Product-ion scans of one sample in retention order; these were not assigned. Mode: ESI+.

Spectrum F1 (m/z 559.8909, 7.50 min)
85.101|284
89.059|381
133.085|795
144.078|320
155.099|149
166.088|152
177.114|538
188.103|441
210.117|444
221.135|155
232.131|168
254.145|494
265.163|179
313.304|207
322.242|218
333.187|152
417.253|171
437.279|144
439.254|693
439.750|157
525.291|334
551.378|842
551.880|668
557.376|160
559.888|999

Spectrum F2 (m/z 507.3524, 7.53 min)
85.100|185
89.061|999
133.087|679
141.067|107
141.169|260
144.077|520
166.089|539
177.113|575
188.103|297
189.103|174
199.121|164
210.120|330
219.124|154
232.128|185
237.161|195
239.230|114
254.140|234
289.165|180
309.190|169
309.277|203
310.285|336
311.295|151
313.323|138
322.253|140
333.192|143
344.254|135
377.220|143
378.220|125
384.228|143
395.223|219
481.257|120
504.815|120
505.350|224
507.354|252

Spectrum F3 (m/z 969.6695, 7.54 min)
523.364|10
965.718|34
966.714|13
967.628|5
969.669|999

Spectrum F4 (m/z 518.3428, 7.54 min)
85.106|14
89.061|25
102.062|17
133.086|13
134.087|20
166.088|33
177.118|20
209.081|18
210.110|30
221.134|25
227.133|16
232.130|32
276.158|14
281.182|13
283.263|15
309.277|343
310.284|87
313.270|24
351.202|23
373.229|14
395.231|17
483.380|22
484.369|15
503.391|42
504.410|21
507.351|31
507.847|44
508.357|21
515.379|38
516.370|42
516.431|19
518.344|999

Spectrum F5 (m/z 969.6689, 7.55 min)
465.317|6
523.361|26
524.360|8
965.721|29
966.721|12
967.683|8
967.773|6
969.669|999

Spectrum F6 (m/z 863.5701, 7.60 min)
89.061|10
133.083|19
171.135|10
177.107|10
227.203|9
228.205|8
719.451|5
720.451|5
859.553|5
859.623|16
860.553|10
860.639|20
861.532|8
861.584|7
861.644|10
863.571|999

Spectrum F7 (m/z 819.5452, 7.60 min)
87.045|6
89.059|16
117.090|7
125.001|6
133.089|7
172.148|7
177.114|6
184.073|16
221.142|8
311.292|6
313.310|6
619.361|6
675.428|14
676.439|6
815.536|5
815.609|26
815.703|5
816.606|28
816.706|5
817.531|8
817.612|10
817.827|5
819.544|999

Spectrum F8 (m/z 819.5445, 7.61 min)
89.059|15
133.086|11
171.140|6
177.112|9
184.071|17
227.197|8
619.361|11
675.420|7
815.605|13
816.606|8
817.533|5
817.616|7
819.544|999

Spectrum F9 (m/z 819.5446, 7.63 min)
89.059|7
171.142|5
184.072|20
227.199|7
619.366|8
675.432|9
676.436|6
815.593|17
816.615|14
817.538|6
819.544|999

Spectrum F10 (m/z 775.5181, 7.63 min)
89.058|16
133.086|16
171.133|6
177.114|17
227.197|6
228.204|6
265.167|5
309.189|6
311.291|7
313.310|7
575.342|16
631.398|8
632.406|6
771.537|8
771.584|15
771.823|7
772.584|22
773.480|46
773.589|9
773.815|36
775.518|999

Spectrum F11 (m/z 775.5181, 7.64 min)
89.059|12
133.084|7
227.201|6
311.293|5
575.337|10
631.408|11
771.584|7
772.576|10
773.479|15
773.558|10
773.815|14
775.518|999

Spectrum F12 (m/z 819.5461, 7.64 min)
89.059|6
171.140|5
172.140|7
173.141|5
184.072|21
227.202|7
311.298|11
390.300|5
449.296|5
619.365|16
620.386|6
675.441|7
676.450|5
749.542|6
815.590|14
816.529|6
816.597|7
816.705|5
817.541|14
819.544|999

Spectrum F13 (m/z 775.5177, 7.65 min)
89.058|6
171.137|6
227.200|7
575.341|11
631.405|10
771.559|7
772.575|8
773.489|7
775.518|999

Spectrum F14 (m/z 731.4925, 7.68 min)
227.201|6
531.313|8
587.376|12
729.452|23
729.785|16
731.492|999

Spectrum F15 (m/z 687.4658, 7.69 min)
89.063|6
133.086|9
177.110|10
210.115|5
487.291|11
543.350|8
684.534|12
685.432|49
685.764|45
687.466|999

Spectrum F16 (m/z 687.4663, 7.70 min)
89.061|6
133.085|9
487.281|6
543.351|8
684.110|9
684.446|8
685.430|93
685.763|125
687.466|999

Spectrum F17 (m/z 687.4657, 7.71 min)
133.086|7
487.286|10
543.360|5
684.451|7
685.429|108
685.761|157
687.466|999

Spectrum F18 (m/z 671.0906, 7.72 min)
89.058|34
117.093|20
133.084|86
155.099|15
171.136|17
177.113|71
188.104|16
197.130|13
221.134|21
227.197|18
243.165|13
254.139|14
311.291|15
312.294|23
314.249|26
336.247|13
358.274|15
465.266|20
595.113|14
663.421|35
663.765|16
664.089|20
667.506|22
668.467|18
669.048|17
669.097|65
669.142|16
669.438|100
671.088|999

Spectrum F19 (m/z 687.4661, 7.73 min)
133.085|7
487.286|6
543.349|7
683.786|5
684.447|11
685.429|104
685.506|7
685.763|113
687.466|999

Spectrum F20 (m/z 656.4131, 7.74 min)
89.061|41
111.071|16
117.090|23
133.086|23
144.078|24
177.111|35
188.102|28
199.124|26
227.199|13
235.785|14
254.140|18
257.251|19
258.247|13
265.141|17
276.152|17
298.165|13
324.182|15
333.188|25
353.190|13
565.330|15
595.475|16
639.506|18
648.752|19
649.091|36
653.478|13
654.159|15
654.421|125
654.761|151
656.413|999

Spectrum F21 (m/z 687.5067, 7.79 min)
685.481|15
685.752|6
687.502|999

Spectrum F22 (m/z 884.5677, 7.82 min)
89.060|18
133.084|8
144.074|11
166.092|6
177.114|9
216.127|7
243.118|5
333.186|6
369.293|6
397.324|7
463.252|7
507.282|6
583.379|6
595.339|6
841.546|5
851.566|7
852.066|12
863.055|5
879.579|13
880.602|212
880.703|5
881.607|124
882.093|71
882.596|96
883.029|8
884.566|999

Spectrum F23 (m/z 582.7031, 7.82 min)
80.054|18
89.058|75
99.117|17
102.069|14
117.090|15
124.081|29
133.085|78
144.077|14
146.094|25
155.098|23
166.087|32
168.106|18
177.113|43
188.103|41
210.117|17
221.114|14
221.135|17
232.125|30
265.158|25
276.151|15
287.188|14
309.187|14
333.191|16
341.341|13
575.371|20
575.713|24
576.040|24
579.426|28
581.051|19
582.700|999

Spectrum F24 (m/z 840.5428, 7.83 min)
89.059|8
133.085|18
177.112|13
199.126|5
265.167|5
836.575|36
837.577|18
838.061|105
838.563|97
840.542|999

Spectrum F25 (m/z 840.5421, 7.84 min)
89.059|17
133.085|17
144.079|6
177.110|13
807.531|6
829.559|10
830.051|9
835.567|7
836.578|302
837.579|130
838.062|103
838.568|134
840.541|999

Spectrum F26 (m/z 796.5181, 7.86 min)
89.060|21
133.085|24
161.116|5
177.112|23
199.126|6
243.155|6
265.167|9
309.189|5
785.519|5
786.022|5
792.553|140
793.555|76
794.036|95
794.541|98
796.514|999

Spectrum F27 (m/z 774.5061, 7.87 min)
85.102|6
89.060|37
117.089|6
133.086|34
144.074|8
177.111|25
199.123|10
221.138|20
243.148|9
265.165|12
309.191|5
311.293|16
312.296|15
341.344|12
385.366|8
648.394|6
763.528|7
764.011|10
772.024|112
772.525|112
774.502|999

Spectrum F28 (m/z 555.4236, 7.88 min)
89.058|17
130.094|12
133.086|12
177.115|18
188.100|8
380.786|11
396.362|15
397.370|10
546.358|12
553.350|362
553.478|8
553.684|345
555.423|999

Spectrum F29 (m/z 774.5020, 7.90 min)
87.044|5
89.060|19
133.083|10
144.077|13
177.112|20
265.165|7
276.153|10
341.344|5
377.216|5
380.284|6
402.295|9
441.272|5
741.500|14
742.001|21
742.511|14
763.507|20
764.015|11
764.515|7
772.024|131
772.527|122
774.502|999

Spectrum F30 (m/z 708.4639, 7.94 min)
89.059|18
133.085|17
144.076|6
177.112|18
221.138|12
243.152|6
254.140|5
675.463|5
697.471|24
697.970|12
698.476|5
704.501|11
705.502|19
705.986|147
706.487|114
708.463|999
